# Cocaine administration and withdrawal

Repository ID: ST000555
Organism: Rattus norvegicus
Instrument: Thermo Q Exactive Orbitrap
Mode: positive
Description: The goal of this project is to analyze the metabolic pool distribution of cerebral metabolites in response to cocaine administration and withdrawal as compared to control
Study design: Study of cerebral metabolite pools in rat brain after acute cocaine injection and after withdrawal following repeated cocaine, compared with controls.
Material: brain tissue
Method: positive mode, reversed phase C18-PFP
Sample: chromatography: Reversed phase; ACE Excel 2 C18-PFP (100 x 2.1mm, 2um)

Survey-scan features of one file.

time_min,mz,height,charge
1.12,198.1,3.2e5,1
1.12,102.2,2.8e5,-
1.12,301.7,1.9e5,1
1.13,297.6,3.2e5,1
1.13,990.9,2.7e5,1
1.14,280.1,5.4e6,1
1.14,149.0,1.7e6,-
1.14,166.0,1.6e6,1
1.14,247.2,4.1e5,1
1.14,123.1,3.2e5,-
1.14,131.2,2.1e5,-
1.14,137.1,2.2e6,1
1.14,230.2,2.0e5,1
1.15,114.2,5.9e5,1
1.16,93.1,1.0e6,1
1.20,282.2,2.7e5,1
1.22,657.9,1.7e5,1
1.22,756.1,1.5e5,-
1.23,738.9,2.4e5,1
1.23,756.8,1.7e5,1
1.24,739.2,4.4e5,-
1.24,820.1,3.5e5,1
1.24,747.6,3.5e5,-
1.24,316.2,3.4e5,-
1.24,346.2,1.7e5,1
1.24,828.7,5.5e5,1
1.24,820.6,3.2e5,-
1.24,837.3,3.1e5,-
1.24,901.4,2.3e5,1
1.24,909.7,2.2e5,1
1.24,819.7,1.8e5,-
1.25,918.3,1.7e5,1
1.25,900.8,1.5e5,-
1.25,901.7,1.5e5,1
1.26,202.2,3.2e5,1
1.26,985.8,2.0e5,1
1.26,305.0,2.0e5,1
1.26,153.1,1.9e6,1
1.26,259.1,6.3e5,1
1.26,312.1,5.6e5,1
1.26,124.1,4.7e5,-
1.26,139.0,2.0e5,-
1.26,147.1,1.8e5,-
1.27,348.1,2.8e5,1
1.27,107.2,2.5e5,-
1.27,282.0,2.0e5,1
1.27,221.1,1.8e5,-
1.27,391.1,1.8e5,1
1.28,332.1,1.6e5,1
1.28,225.1,1.9e6,1
1.28,130.1,6.0e5,-
1.30,241.2,3.0e5,-
1.30,161.9,1.9e5,-
1.30,288.8,2.0e5,1
1.31,190.1,2.5e5,1
1.31,233.2,2.5e5,1
1.31,374.2,2.1e5,-
1.32,186.1,6.9e6,1
1.32,429.7,1.2e6,1
1.32,488.7,6.2e5,1
1.32,429.0,2.3e5,-
1.32,371.0,1.6e5,1
1.33,245.1,1.1e6,1
1.33,182.2,5.6e5,1
1.36,196.1,6.4e5,1
1.36,181.2,1.6e5,-
1.36,174.2,1.5e5,-
1.37,119.1,4.8e5,1
1.37,136.1,2.1e5,-
1.37,238.1,9.0e5,1
1.38,145.1,6.8e5,-
1.38,245.2,1.8e5,-
1.39,386.0,2.5e5,1
1.40,346.0,4.2e5,1
1.40,164.1,1.8e5,1
1.41,260.2,2.5e5,1
1.42,135.1,1.9e5,-
1.42,152.1,1.7e5,-
1.44,132.1,6.0e7,1
1.44,191.9,2.1e5,-
1.44,268.2,1.9e5,1
1.45,262.8,2.2e6,1
1.45,262.2,7.8e5,-
1.45,252.1,6.3e5,1
1.45,538.0,5.1e5,1
1.45,86.2,4.1e5,-
1.46,275.9,2.9e5,1
1.48,284.0,1.1e6,1
1.48,536.8,1.9e6,1
1.48,268.9,1.8e6,1
1.48,551.8,6.2e5,1
1.48,536.1,1.7e5,-
1.49,135.1,2.2e7,1
1.49,402.7,1.6e6,1
1.49,89.2,1.8e5,-
1.50,399.8,1.6e6,1
1.50,265.8,1.5e6,1
1.50,399.1,3.6e5,-
1.50,132.1,4.4e7,1
1.50,262.8,2.1e6,1
1.50,262.1,3.4e5,-
1.50,86.2,3.1e5,1
1.50,265.2,3.0e5,-
1.55,159.1,3.6e5,1
1.57,126.2,2.3e5,1
1.58,194.1,2.3e5,-
1.58,212.0,2.1e5,1
1.58,294.1,4.3e6,1
1.60,180.2,6.3e5,1
1.61,371.1,4.4e5,1
1.61,288.2,2.6e5,1
1.62,285.0,3.2e5,1
1.63,145.2,4.1e5,-
1.63,162.1,2.4e5,-
1.64,183.1,2.1e5,-
1.67,198.1,2.9e5,1
1.67,285.0,2.4e5,1
1.71,133.1,2.0e5,-
1.72,209.1,7.5e6,1
1.72,416.8,2.3e5,1
1.73,298.0,2.1e5,1
1.83,413.9,2.6e5,1
1.83,239.1,1.5e5,1
1.84,360.1,1.9e5,1
1.84,174.2,2.3e7,1
1.84,347.0,9.4e5,1
1.84,346.1,2.2e5,-
1.85,247.1,3.5e5,1
1.85,338.9,4.1e5,-
1.86,330.8,2.7e6,1
1.87,166.1,4.6e7,1
1.87,120.2,3.9e5,1
1.87,330.2,3.4e5,-
1.87,362.6,2.4e5,1
1.87,415.8,1.9e5,1
1.88,198.1,3.6e6,1
1.91,328.1,3.1e6,1
1.91,360.1,1.6e5,-
1.95,520.0,3.9e5,1
1.95,196.1,3.1e5,1
1.95,269.0,2.2e5,1
1.96,269.1,2.3e5,1
1.97,133.1,1.8e5,-
1.98,249.2,6.4e5,1
1.98,150.1,1.5e5,-
2.01,220.1,4.0e6,1
2.01,438.7,1.7e5,1
2.01,460.9,1.6e5,1
2.01,384.1,1.7e6,1
2.04,358.0,1.2e6,1
2.04,374.9,8.9e5,1
2.04,473.3,1.6e5,-
2.04,374.3,1.5e5,-
2.05,316.3,1.8e5,1
2.07,189.1,2.2e5,1
2.07,418.0,2.0e5,1
2.09,145.2,3.8e5,-
2.12,625.4,5.8e5,-
2.12,403.2,2.1e5,1
2.13,469.4,8.3e5,-
2.13,375.8,2.5e5,-
2.13,162.1,1.7e5,-
2.15,316.2,4.7e5,1
2.18,367.1,1.1e6,1
2.19,210.1,1.3e7,1
2.19,419.0,8.9e5,1
2.19,196.1,5.9e5,1
2.19,404.9,3.2e5,-
2.20,209.2,1.5e6,-
2.20,413.9,8.2e5,1
2.20,399.9,2.2e5,1
2.21,188.2,4.4e5,1
2.22,205.1,3.3e7,1
2.22,408.8,2.8e6,1
2.22,301.3,3.7e5,1
2.22,817.5,2.2e5,-
2.22,816.6,2.1e5,-
2.22,288.3,1.8e5,1
2.22,223.2,1.5e5,-
2.26,431.2,1.5e5,-
2.28,464.9,5.7e5,-
2.28,696.6,2.7e5,-
2.29,316.3,1.9e5,1
2.30,301.3,1.1e6,1
2.30,459.6,2.3e5,1
2.30,368.0,1.7e5,1
2.31,612.2,1.7e5,-
2.32,221.2,1.6e5,-
2.32,253.3,1.7e5,1
2.35,130.2,2.8e6,1
2.39,146.1,2.1e5,-
2.44,626.0,1.7e5,-
2.44,206.1,1.6e5,-
2.44,114.2,4.1e5,1
2.44,300.2,3.1e5,-
2.46,261.2,2.3e5,-
2.46,596.2,3.1e5,1
2.47,596.3,4.1e5,-
2.47,794.5,1.9e5,-
2.47,477.2,1.5e5,-
2.48,359.4,1.8e5,1
2.48,571.4,1.7e5,-
2.50,440.2,1.5e5,-
2.52,469.5,4.8e5,-
2.52,227.2,2.7e5,1
2.52,703.5,2.6e5,-
2.52,198.1,2.3e5,-
2.52,197.1,6.5e5,-
2.52,704.2,2.2e5,1
2.54,170.2,2.0e6,1
2.54,416.1,1.2e6,1
2.54,360.0,1.9e5,-
2.55,169.2,7.3e6,-
2.55,186.0,2.3e6,1
2.55,168.3,1.5e6,-
2.55,336.8,5.2e5,1
2.55,191.2,1.7e5,-
2.55,574.9,1.6e5,1
2.55,352.9,7.5e5,1
2.55,352.0,4.4e5,-
2.55,573.9,2.4e5,-
2.55,274.0,2.2e5,1
2.56,185.1,7.3e6,-
2.56,368.8,2.6e6,1
2.56,201.9,9.4e5,1
2.56,261.2,3.4e5,1
2.56,390.9,2.5e5,1
2.56,201.3,2.0e5,-
2.56,207.2,1.7e5,-
2.57,190.1,1.1e6,-
2.57,368.1,5.5e5,-
2.60,150.2,2.4e5,-
2.61,402.9,1.9e5,1
2.62,415.8,3.7e5,1
2.63,401.8,9.5e5,-
2.63,567.1,4.9e5,-
2.63,357.0,3.7e5,1
2.63,194.2,1.9e5,-
2.63,755.5,1.9e5,1
2.63,453.9,1.8e5,-
2.63,717.3,1.7e5,-
2.64,344.2,4.3e5,1
2.65,235.2,9.8e5,1
2.65,569.3,1.9e5,1
2.67,267.9,2.2e5,1
2.67,627.9,2.1e5,-
2.67,251.1,1.9e5,1
2.69,564.0,3.2e5,1
2.69,751.5,1.7e5,1
2.69,302.2,1.7e5,1
2.70,362.0,3.7e6,1
2.70,364.1,1.2e6,1
2.71,200.1,4.9e7,1
2.71,398.7,1.2e6,1
2.71,400.7,7.4e5,-
2.71,154.2,2.1e5,-
2.71,343.8,1.6e5,1
2.72,398.1,2.9e5,-
2.73,931.5,1.6e5,1
2.74,699.1,3.6e5,1
2.74,559.5,2.9e5,-
2.75,656.6,2.9e6,-
2.75,525.5,1.4e6,-
2.75,875.0,1.2e6,-
2.76,875.3,6.1e5,-
2.76,502.9,2.7e5,-
2.76,656.0,2.6e5,-
2.76,669.9,2.6e5,1
2.77,245.1,2.7e5,1
2.77,539.1,4.3e5,1
2.77,495.7,1.7e5,-
2.79,985.9,1.9e5,-
2.80,986.3,3.6e5,-
2.80,739.9,8.7e5,1
2.80,592.2,7.1e5,1
2.80,388.2,4.7e5,1
2.81,808.7,3.9e5,-
2.81,655.5,1.8e5,-
2.81,492.2,1.8e5,-
2.81,652.2,1.6e5,-
2.82,970.3,7.1e5,-
2.82,166.1,2.1e5,-
2.83,190.1,3.0e5,1
2.83,896.9,1.7e5,1
2.83,679.5,4.2e5,1
2.83,698.4,1.9e5,1
2.84,509.9,7.6e5,-
2.84,377.3,4.8e6,1
2.85,752.6,4.2e5,1
2.87,860.7,2.0e5,-
2.87,594.2,1.9e5,1
2.87,508.2,1.6e5,-
2.87,717.6,1.6e5,1
2.87,236.0,2.1e5,1
2.87,546.9,1.6e5,1
2.88,789.5,5.0e5,-
2.88,674.7,4.2e5,-
2.88,570.7,1.9e5,1
2.89,506.5,7.8e5,-
2.89,592.5,7.5e5,-
2.89,972.9,6.6e5,-
2.89,634.9,4.8e5,-
2.89,667.0,2.5e5,-
2.89,790.1,2.3e5,1
2.89,529.1,1.8e5,1
2.90,793.2,6.7e5,1
2.90,811.1,4.2e5,1
2.90,669.6,1.9e5,-
2.91,624.3,1.8e5,-
2.92,244.0,1.0e7,1
2.92,246.1,9.4e6,1
2.92,817.8,4.0e5,-
2.92,900.4,2.7e5,1
2.92,486.5,2.0e5,-
2.92,820.1,1.6e5,1
2.93,818.6,3.1e6,-
2.93,655.0,1.6e6,-
2.93,546.0,4.2e5,-
2.93,540.8,1.7e5,-
2.93,488.5,1.7e5,-
2.93,973.8,1.7e5,-
2.93,675.7,2.6e5,1
2.93,855.5,2.3e5,1
2.93,642.4,2.3e5,-
2.93,567.2,2.2e5,-
2.93,195.9,2.1e5,-
2.94,641.9,4.2e5,-
2.94,877.0,4.1e5,-
2.94,513.8,2.3e5,-
2.94,755.8,1.5e5,-
2.95,432.3,4.8e5,1
2.95,598.9,2.1e5,-
2.95,748.0,1.5e5,1
2.95,702.4,3.7e6,-
2.95,877.6,3.2e6,-
2.96,585.5,9.8e5,-
2.96,918.1,2.8e5,-
2.96,883.2,1.9e5,-
2.96,649.0,1.8e5,-
2.96,612.6,1.9e5,-
2.97,599.5,2.8e6,-
2.97,799.0,1.9e6,-
2.97,479.8,5.2e5,-
2.97,724.0,2.7e5,-
2.97,613.5,1.8e5,-
2.98,798.3,1.8e5,-
2.99,638.5,5.2e5,-
2.99,511.1,2.0e5,1
2.99,909.9,3.5e5,1
2.99,708.4,2.5e5,-
2.99,850.9,2.2e5,-
2.99,910.6,1.6e5,-
3.00,683.0,8.9e5,1
3.00,546.6,5.3e5,-
3.00,793.5,2.7e5,-
3.01,708.9,6.8e5,1
3.01,477.1,4.1e5,1
3.01,596.1,2.1e6,-
3.02,794.4,1.7e6,-
3.02,786.9,3.2e5,-
3.02,237.1,1.8e5,1
3.02,595.4,2.8e5,-
3.02,729.2,2.8e5,-
3.02,590.2,2.4e5,-
3.02,214.1,1.9e5,1
3.03,786.4,2.6e5,-
3.04,679.4,1.1e6,-
3.04,905.3,5.8e5,1
3.04,543.7,5.0e5,1
3.04,603.8,4.9e5,-
3.04,743.7,4.0e5,1
3.04,558.1,3.3e5,-
3.05,754.4,9.1e5,-
3.05,673.6,2.3e5,-
3.05,767.6,1.0e6,1
3.05,959.1,6.3e5,-
3.06,959.6,5.9e5,-
3.06,639.8,5.8e5,-
3.06,958.6,4.2e5,-
3.07,771.1,1.4e6,1
3.07,616.9,3.4e5,-
3.07,641.4,2.2e5,-
3.07,548.5,1.8e5,-
3.07,476.3,4.9e5,1
3.07,735.8,3.1e5,-
3.07,770.4,2.4e5,-
3.08,736.3,5.9e5,-
3.08,589.1,4.0e5,-
3.08,980.9,2.4e5,1
3.08,742.1,2.2e5,-
3.09,736.6,4.2e5,-
3.10,813.5,6.6e5,-
3.10,608.9,1.7e5,-
3.11,761.5,2.6e6,-
3.11,609.4,1.3e6,1
3.11,650.9,2.7e5,-
3.11,702.3,1.6e5,1
3.11,139.2,5.4e5,1
3.11,760.9,3.8e5,-
3.11,976.5,2.3e5,-
